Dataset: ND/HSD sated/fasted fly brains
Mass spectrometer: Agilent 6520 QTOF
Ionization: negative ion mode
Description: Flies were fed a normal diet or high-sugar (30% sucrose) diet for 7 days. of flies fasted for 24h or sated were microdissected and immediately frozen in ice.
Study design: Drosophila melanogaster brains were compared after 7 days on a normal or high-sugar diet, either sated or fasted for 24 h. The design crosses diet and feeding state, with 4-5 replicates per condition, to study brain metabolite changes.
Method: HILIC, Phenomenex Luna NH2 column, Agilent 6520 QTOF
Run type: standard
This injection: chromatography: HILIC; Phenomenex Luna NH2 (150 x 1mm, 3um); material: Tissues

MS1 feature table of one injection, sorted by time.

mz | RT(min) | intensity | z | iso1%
233.043 | 4.80 | 9.0e2 | - | -
199.170 | 4.80 | 8.7e2 | - | -
366.886 | 4.80 | 8.6e2 | - | -
139.006 | 4.80 | 6.9e2 | - | -
315.253 | 4.80 | 6.3e2 | - | -
212.072 | 4.80 | 5.4e2 | - | -
173.078 | 4.80 | 5.2e2 | - | -
120.037 | 4.82 | 9.6e2 | - | -
352.854 | 4.82 | 8.7e2 | - | -
727.993 | 4.82 | 7.6e2 | - | -
271.086 | 4.82 | 5.3e2 | - | -
94.979 | 4.82 | 5.0e2 | - | -
150.937 | 4.84 | 7.5e2 | - | -
388.817 | 4.84 | 6.1e2 | - | -
241.218 | 4.84 | 5.6e2 | - | -
194.904 | 4.85 | 1.0e3 | - | -
287.914 | 4.85 | 6.0e2 | - | -
274.052 | 4.85 | 5.4e2 | - | -
275.102 | 4.85 | 5.4e2 | - | -
261.057 | 4.87 | 1.0e3 | - | -
135.970 | 4.87 | 7.7e2 | - | -
138.018 | 4.87 | 6.9e2 | - | -
205.157 | 4.87 | 5.6e2 | - | -
141.015 | 4.89 | 8.3e2 | - | -
211.062 | 4.89 | 6.6e2 | - | -
212.910 | 4.89 | 6.0e2 | - | -
174.057 | 4.89 | 5.9e2 | - | -
272.879 | 4.89 | 5.2e2 | - | -
293.892 | 4.90 | 5.4e2 | - | -
194.937 | 4.92 | 7.6e2 | - | -
341.024 | 4.92 | 4.5e2 | - | -
227.202 | 4.95 | 6.6e2 | - | -
186.976 | 4.97 | 5.8e2 | - | -
568.153 | 4.99 | 9.0e2 | - | -
998.014 | 4.99 | 4.9e2 | - | -
263.046 | 5.00 | 6.1e2 | - | -
205.160 | 5.00 | 6.0e2 | - | -
1003.927 | 5.02 | 5.6e2 | - | -
286.101 | 5.04 | 7.4e2 | - | -
381.248 | 5.04 | 5.0e2 | - | -
